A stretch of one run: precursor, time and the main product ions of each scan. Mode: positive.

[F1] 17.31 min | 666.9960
n|m/z|Abundance
1|622.0246|100
2|455.9964|14
3|623.0206|13
4|436.1674|11
5|602.0134|11
6|185.9699|10
7|540.0000|10
8|270.8852|10
9|228.9854|10
10|357.7606|9
11|520.0021|9
12|137.9389|9
13|226.9745|9
14|471.7098|9
15|212.9132|9
16|313.2036|9
17|475.9888|9
18|630.3618|9
19|639.5026|9
20|333.2132|8
21|420.8489|8
22|393.9632|8
23|582.0149|8
24|272.8419|8
25|282.8978|8
26|558.0045|8
27|411.8569|8
28|511.0814|8
29|553.0322|8
30|323.3025|7
31|415.9682|7
32|172.0396|7
33|373.9832|7
34|582.1287|7
35|624.0197|7
36|203.0200|7

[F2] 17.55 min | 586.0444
n|m/z|Abundance
1|558.0140|100
2|586.0413|32
3|559.0208|18
4|475.9844|13
5|196.0428|12
6|493.9962|12
7|476.0220|11
8|136.0776|11
9|209.1004|11
10|364.0934|11
11|375.9963|10
12|526.1139|10
13|277.9415|10
14|449.9912|10
15|285.9618|10
16|269.8523|9
17|320.8623|9
18|357.1404|9
19|406.8177|9
20|444.9329|9
21|451.0249|9
22|558.9879|9
23|308.0152|9
24|428.1057|9
25|110.0750|8
26|333.0245|8
27|349.9601|8
28|407.1265|8
29|431.1422|8
30|471.0753|8
31|245.9306|8
32|386.7995|8
33|352.0098|8
34|309.2759|8
35|226.9745|7
36|450.1894|7

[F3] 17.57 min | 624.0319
n|m/z|Abundance
1|622.0288|100
2|540.0048|13
3|477.9865|5
4|558.0150|4
5|393.9685|3
6|455.9862|3
7|475.9921|3
8|624.0317|2
9|413.9753|2
10|331.9529|2
11|415.9709|2
12|351.9586|2
13|541.0063|1
14|289.9406|1
15|287.9470|1

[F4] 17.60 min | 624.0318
n|m/z|Abundance
1|622.0283|100
2|540.0043|13
3|558.0152|4
4|477.9877|4
5|393.9684|4
6|475.9915|3
7|455.9856|3
8|624.0315|2
9|415.9710|2
10|331.9519|2
11|413.9753|2
12|351.9588|1
13|289.9417|1
14|541.0044|1

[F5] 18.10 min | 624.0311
n|m/z|Abundance
1|622.0288|100
2|540.0046|13
3|477.9878|5
4|558.0152|4
5|393.9698|4
6|455.9864|3
7|475.9925|3
8|415.9705|2
9|624.0311|2
10|541.0067|2
11|331.9513|2
12|413.9749|2
13|290.9269|1
14|351.9574|1
15|289.9423|1
16|125.9905|1

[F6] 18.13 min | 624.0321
n|m/z|Abundance
1|622.0288|100
2|540.0047|14
3|477.9872|6
4|558.0143|5
5|475.9915|4
6|393.9687|3
7|624.0340|3
8|455.9860|3
9|413.9755|2
10|415.9703|2
11|331.9528|2
12|351.9581|2
13|541.0060|2
14|289.9410|1
15|457.9800|1
16|353.9526|1
17|559.0151|1
18|478.9885|1

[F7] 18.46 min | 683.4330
n|m/z|Abundance
1|683.4311|100
2|481.8012|12
3|330.2810|11
4|407.9979|11
5|383.7645|11
6|133.0846|10
7|324.9920|10
8|325.1461|10
9|265.1031|10
10|445.1641|10
11|175.9544|10
12|371.1591|9
13|495.2644|9
14|317.1669|9
15|295.1440|9
16|300.2886|9
17|215.0142|9
18|363.9800|9
19|184.0727|8
20|495.3687|8
21|203.1732|8
22|269.1381|8
23|348.2415|8
24|244.1355|8
25|301.2780|8
26|366.0612|8
27|643.7529|8
28|245.1460|8
29|517.8267|8
30|158.9648|7
31|171.0999|7
32|452.6606|7
33|523.4144|7
34|572.0967|7
35|323.1634|7
36|488.8470|7

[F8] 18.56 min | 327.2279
n|m/z|Abundance
1|327.2281|100
2|220.8694|28
3|186.2212|26
4|265.2467|25
5|282.2814|20
6|247.2436|18
7|235.8967|17
8|325.1784|16
9|121.1002|16
10|243.8832|16
11|111.1162|16
12|266.2598|15
13|228.9526|14
14|216.9129|14
15|173.1339|13
16|139.1088|12
17|135.9966|12
18|169.0054|12
19|133.1053|12
20|179.1805|12
21|107.0855|12
22|54.0247|11
23|151.1488|11
24|159.1077|11
25|194.8648|11
26|263.8973|11
27|153.1299|10
28|213.8848|10
29|257.8903|10
30|93.0693|10
31|149.1304|10
32|197.0631|10
33|219.2054|10
34|246.9013|10
35|174.8645|10
36|222.8601|10

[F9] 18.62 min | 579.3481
n|m/z|Abundance
1|579.3475|100
2|301.1385|16
3|576.4225|12
4|453.0884|7
5|228.8716|7
6|351.2381|7
7|337.2282|7
8|141.0640|7
9|133.0986|7
10|184.8822|7
11|284.8042|7
12|483.3694|7
13|184.0668|7
14|437.8180|6
15|440.3505|6
16|160.0018|6
17|489.0541|6
18|263.0781|6
19|278.1145|6
20|124.0815|6
21|195.0954|6
22|277.1772|6
23|441.0515|6
24|479.1831|6
25|577.3764|6
26|194.0280|6
27|229.1150|6
28|300.2614|6
29|315.8161|6
30|322.2390|5
31|494.1622|5
32|140.0601|5
33|264.2659|5
34|415.3141|5
35|533.3391|5
36|97.0662|5

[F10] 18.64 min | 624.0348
n|m/z|Abundance
1|622.0298|100
2|540.0057|14
3|477.9880|8
4|558.0157|5
5|455.9858|4
6|393.9700|4
7|475.9932|4
8|624.0330|3
9|541.0072|3
10|413.9772|2
11|331.9521|2
12|415.9702|2
13|351.9599|2
14|289.9425|1
15|309.9468|1
16|457.9826|1
17|395.9656|1

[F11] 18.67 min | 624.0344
n|m/z|Abundance
1|622.0305|100
2|540.0055|12
3|477.9898|6
4|558.0164|5
5|475.9928|3
6|393.9706|3
7|455.9874|3
8|624.0333|3
9|415.9720|2
10|413.9761|2
11|331.9531|2
12|541.0106|1
13|351.9609|1
14|289.9422|1

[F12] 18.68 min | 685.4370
n|m/z|Abundance
1|685.4349|100
2|184.0726|28
3|359.2122|28
4|359.1909|28
5|683.4367|28
6|357.1702|23
7|352.2516|20
8|300.2880|20
9|359.1997|19
10|282.2841|18
11|373.1856|18
12|235.0569|18
13|385.1922|17
14|351.2632|16
15|259.0927|15
16|332.2247|15
17|339.1823|15
18|409.8763|15
19|201.1333|15
20|201.0499|14
21|225.0480|14
22|295.1791|14
23|357.2013|14
24|488.2816|14
25|270.2847|14
26|505.3253|14
27|121.0646|13
28|683.6839|13
29|167.0426|13
30|219.1412|13
31|189.0737|13
32|402.2139|13
33|498.5251|13
34|223.0667|12
35|385.2624|12
36|355.1936|12

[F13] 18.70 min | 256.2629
n|m/z|Abundance
1|256.2633|100
2|115.9613|27
3|100.9548|21
4|167.0864|19
5|171.0018|18
6|107.0849|17
7|119.9540|17
8|117.9601|14
9|212.1102|14
10|230.8773|14
11|223.8897|13
12|117.0352|13
13|201.0126|12
14|251.9115|12
15|163.9868|12
16|99.9726|12
17|130.9998|12
18|146.9801|12
19|115.0758|11
20|172.9917|11
21|145.0155|11
22|149.1345|11
23|152.9755|11
24|213.0985|11
25|129.0663|11
26|167.0453|11
27|153.0493|11
28|210.8851|11
29|127.9734|10
30|154.9561|10
31|191.9960|10
32|100.1118|10
33|120.0770|10
34|232.0528|10
35|128.0611|10
36|118.9590|10

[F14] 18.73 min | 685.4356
n|m/z|Abundance
1|685.4358|100
2|316.2845|17
3|202.9929|15
4|282.2837|12
5|337.2859|11
6|321.2393|11
7|156.0668|11
8|205.1595|11
9|255.0826|10
10|683.5709|10
11|236.1741|10
12|284.8068|10
13|298.2760|10
14|335.9749|10
15|139.0720|10
16|683.1760|10
17|584.1915|9
18|211.0695|9
19|391.1024|9
20|339.2830|9
21|530.2744|9
22|339.3829|9
23|359.1815|9
24|441.3037|9
25|215.9840|9
26|300.2877|9
27|424.2878|9
28|341.1723|8
29|227.0747|8
30|329.2286|8
31|424.9104|8
32|104.1068|8
33|272.0823|8
34|409.1611|8
35|448.0775|8
36|189.1588|8

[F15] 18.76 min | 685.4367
n|m/z|Abundance
1|685.4338|100
2|300.2899|13
3|185.0182|10
4|403.2242|9
5|559.3349|8
6|177.1121|8
7|407.2698|8
8|164.1118|8
9|327.2319|8
10|305.2432|8
11|213.1656|7
12|604.2125|7
13|339.1765|7
14|576.4728|7
15|155.0133|7
16|683.4396|7
17|184.0718|7
18|433.1989|7
19|475.3464|7
20|667.4888|7
21|446.2578|7
22|466.1560|7
23|253.2712|7
24|515.0154|7
25|341.2822|6
26|386.1926|6
27|585.8554|6
28|275.1964|6
29|411.2145|6
30|447.2913|6
31|223.8339|6
32|284.8104|6
33|385.2713|6
34|608.3629|6
35|669.5237|6
36|252.2221|6

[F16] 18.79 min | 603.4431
n|m/z|Abundance
1|603.4439|100
2|601.4488|12
3|493.3473|12
4|310.0126|11
5|254.9316|10
6|434.3125|10
7|268.2631|10
8|320.0675|10
9|325.2519|10
10|247.0245|10
11|308.8098|10
12|531.3602|10
13|184.0815|9
14|351.2434|9
15|207.1003|9
16|328.2414|9
17|456.3373|9
18|327.2410|9
19|350.1825|9
20|559.4713|9
21|119.0828|9
22|282.9332|9
23|317.1758|9
24|421.3494|9
25|266.1802|8
26|327.2158|8
27|504.6745|8
28|601.2405|8
29|120.0914|8
30|184.9884|8
31|307.1842|8
32|391.1696|8
33|303.9943|8
34|305.2398|8
35|232.9291|8
36|247.1089|8

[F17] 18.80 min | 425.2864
n|m/z|Abundance
1|425.2891|100
2|135.1202|17
3|152.9978|12
4|361.2830|12
5|189.0029|11
6|138.0589|10
7|186.9156|10
8|116.9719|9
9|142.9962|9
10|149.0043|9
11|354.1887|9
12|199.0182|9
13|381.2383|9
14|175.1414|9
15|199.0100|9
16|185.0478|9
17|214.0341|9
18|95.0851|9
19|176.0054|8
20|270.0990|8
21|382.2480|8
22|164.9889|8
23|183.0657|8
24|232.1227|8
25|347.1684|8
26|154.0298|8
27|176.9877|8
28|135.0832|8
29|154.0002|8
30|231.0761|8
31|107.0520|7
32|187.0038|7
33|368.0891|7
34|172.1111|7
35|220.8872|7
36|223.8216|7

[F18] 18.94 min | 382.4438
n|m/z|Abundance
1|382.4432|100
2|214.2532|23
3|149.1348|12
4|135.1395|12
5|259.2166|12
6|240.2746|10
7|320.9950|10
8|199.0095|10
9|193.1975|10
10|125.0956|10
11|142.0115|10
12|231.1380|10
13|338.3416|10
14|133.0656|9
15|221.9298|9
16|184.8868|9
17|186.2190|9
18|215.2499|9
19|115.9676|9
20|193.0815|9
21|174.9901|9
22|222.0394|8
23|325.1860|8
24|94.0767|8
25|143.0152|8
26|173.1307|8
27|224.1265|8
28|111.0819|8
29|95.0877|8
30|199.0964|8
31|247.0916|8
32|261.9376|7
33|136.9898|7
34|143.0794|7
35|175.0532|7
36|339.3503|7

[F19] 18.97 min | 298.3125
n|m/z|Abundance
1|298.3129|100
2|102.0923|20
3|115.9635|15
4|111.0477|11
5|116.1084|11
6|142.1301|10
7|76.8823|10
8|131.0988|9
9|183.1237|9
10|111.0967|8
11|95.0869|8
12|120.0858|8
13|121.1052|8
14|117.9597|8
15|207.8893|8
16|270.1960|8
17|155.0664|7
18|157.1028|7
19|255.1398|7
20|172.1020|7
21|127.1125|7
22|254.8256|7
23|121.9905|7
24|148.0776|7
25|161.1750|7
26|169.1007|7
27|175.0903|7
28|240.1486|7
29|271.1181|7
30|213.8730|7
31|150.1042|7
32|183.0780|7
33|184.1796|7
34|256.2714|7
35|198.9733|6
36|246.9077|6

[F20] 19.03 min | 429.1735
n|m/z|Abundance
1|427.3400|100
2|427.3065|95
3|232.0069|78
4|178.9890|77
5|176.9907|74
6|188.9766|74
7|227.0800|71
8|175.0669|66
9|189.9762|66
10|109.0676|65
11|181.9906|64
12|371.2342|64
13|187.0072|62
14|213.1269|62
15|235.1725|62
16|321.2415|61
17|140.0032|60
18|279.0539|60
19|193.0047|59
20|243.0688|59
21|416.1576|59
22|158.9747|57
23|249.0899|57
24|147.0179|56
25|281.1031|56
26|184.1665|55
27|185.0442|54
28|215.0405|54
29|154.9924|53
30|186.0268|53
31|199.0550|53
32|251.0860|53
33|121.9688|52
34|174.9932|52
35|326.9563|52
36|161.0314|51

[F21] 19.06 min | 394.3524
n|m/z|Abundance
1|394.3512|100
2|158.9992|9
3|117.9697|7
4|193.0853|7
5|392.3325|6
6|189.1693|6
7|135.1033|6
8|233.2292|6
9|308.0209|6
10|170.9926|5
11|135.1426|5
12|258.8405|5
13|143.9971|5
14|176.9828|5
15|203.0277|5
16|191.1347|5
17|199.0246|5
18|143.0065|5
19|200.9981|5
20|255.9512|5
21|258.1182|5
22|271.1636|5
23|126.9652|5
24|185.0149|5
25|353.8339|5
26|313.2022|4
27|323.3191|4
28|356.2085|4
29|157.0087|4
30|190.9890|4
31|231.0456|4
32|323.2601|4
33|117.9891|4
34|150.0245|4
35|280.7373|4
36|109.0388|4

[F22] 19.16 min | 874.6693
n|m/z|Abundance
1|689.6569|100
2|690.6572|33
3|691.6680|11
4|95.0876|9
5|184.0772|9
6|339.2919|9
7|352.2920|8
8|265.2605|8
9|155.0126|7
10|438.4000|7
11|688.6567|6
12|688.6376|6
13|265.3195|5
14|183.0017|5
15|352.1664|5
16|151.1447|5
17|425.4091|5
18|163.0773|5
19|687.6350|5
20|872.7433|5
21|521.4316|5
22|106.0505|5
23|109.1019|5
24|459.7484|5
25|546.6813|4
26|123.1162|4
27|546.2027|4
28|226.9529|4
29|485.5585|4
30|684.0820|4
31|285.2867|4
32|333.3589|4
33|662.0623|4
34|689.5883|4
35|186.0312|4
36|534.7745|4

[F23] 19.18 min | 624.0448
n|m/z|Abundance
1|622.0416|100
2|540.0157|16
3|558.0275|6
4|477.9975|5
5|476.0021|5
6|455.9954|4
7|393.9765|4
8|624.0468|3
9|331.9601|3
10|415.9766|2
11|413.9845|2
12|541.0187|2
13|457.9916|2
14|351.9670|2
15|289.9476|2
16|373.9696|1
17|290.9332|1
18|125.9937|1
19|329.9620|1
20|291.9448|1

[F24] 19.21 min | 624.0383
n|m/z|Abundance
1|622.0351|100
2|540.0105|15
3|477.9921|6
4|558.0206|4
5|475.9977|4
6|455.9909|4
7|393.9738|4
8|624.0374|3
9|415.9728|3
10|413.9779|2
11|541.0135|2
12|351.9640|2
13|331.9561|1
14|289.9455|1
15|290.9286|1
16|373.9668|1

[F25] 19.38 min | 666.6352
n|m/z|Abundance
1|622.0278|100
2|623.0322|24
3|282.2751|22
4|300.2888|12
5|541.0139|12
6|477.9975|11
7|310.0110|11
8|316.2851|11
9|624.0422|8
10|369.3546|8
11|228.1443|8
12|414.0027|8
13|248.9797|8
14|254.2832|8
15|335.0158|8
16|387.1795|8
17|450.7049|8
18|209.0806|7
19|476.0027|7
20|622.4526|7
21|361.0169|7
22|301.2990|7
23|324.1291|7
24|623.9958|7
25|662.6461|7
26|287.2714|7
27|286.1707|7
28|330.2956|7
29|544.6541|7
30|395.1759|6
31|554.7953|6
32|346.7870|6
33|68.0067|6
34|247.2326|6
35|264.2592|6
36|420.7802|6

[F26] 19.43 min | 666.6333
n|m/z|Abundance
1|622.0276|100
2|300.2864|26
3|623.0406|17
4|282.2815|12
5|158.9648|9
6|540.0058|9
7|623.0972|8
8|230.0758|7
9|523.1143|7
10|490.0035|7
11|501.3592|7
12|261.0280|7
13|264.2817|7
14|362.8698|7
15|371.7306|7
16|79.9207|7
17|590.4655|7
18|540.2003|7
19|297.0766|6
20|450.4220|6
21|300.7952|6
22|372.2673|6
23|476.9920|6
24|484.6983|6
25|569.7693|6
26|283.2774|6
27|305.9017|6
28|329.9487|6
29|528.1500|6
30|245.2705|6
31|511.1449|6
32|532.1364|6
33|521.8194|6
34|569.0626|6
35|560.6206|5
36|467.0206|5

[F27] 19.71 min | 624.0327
n|m/z|Abundance
1|622.0283|100
2|540.0047|14
3|477.9875|6
4|558.0131|5
5|475.9911|4
6|393.9698|4
7|455.9853|3
8|624.0327|3
9|331.9530|2
10|415.9698|2
11|541.0074|2
12|413.9743|2
13|351.9590|1
14|289.9411|1
15|245.9343|1
16|269.9360|1

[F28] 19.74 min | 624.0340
n|m/z|Abundance
1|622.0292|100
2|540.0054|14
3|477.9875|6
4|558.0163|3
5|475.9924|3
6|331.9521|3
7|393.9693|3
8|455.9867|3
9|624.0317|3
10|413.9762|2
11|541.0088|2
12|415.9723|2
13|351.9595|2
14|457.9809|1
15|289.9412|1
16|559.0163|1
17|269.9342|1

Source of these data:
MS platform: maXis
Study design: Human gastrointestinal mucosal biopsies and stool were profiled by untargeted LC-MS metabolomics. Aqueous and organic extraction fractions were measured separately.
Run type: blank
Method: organic extract, maXis
Title: Human dataset
Repository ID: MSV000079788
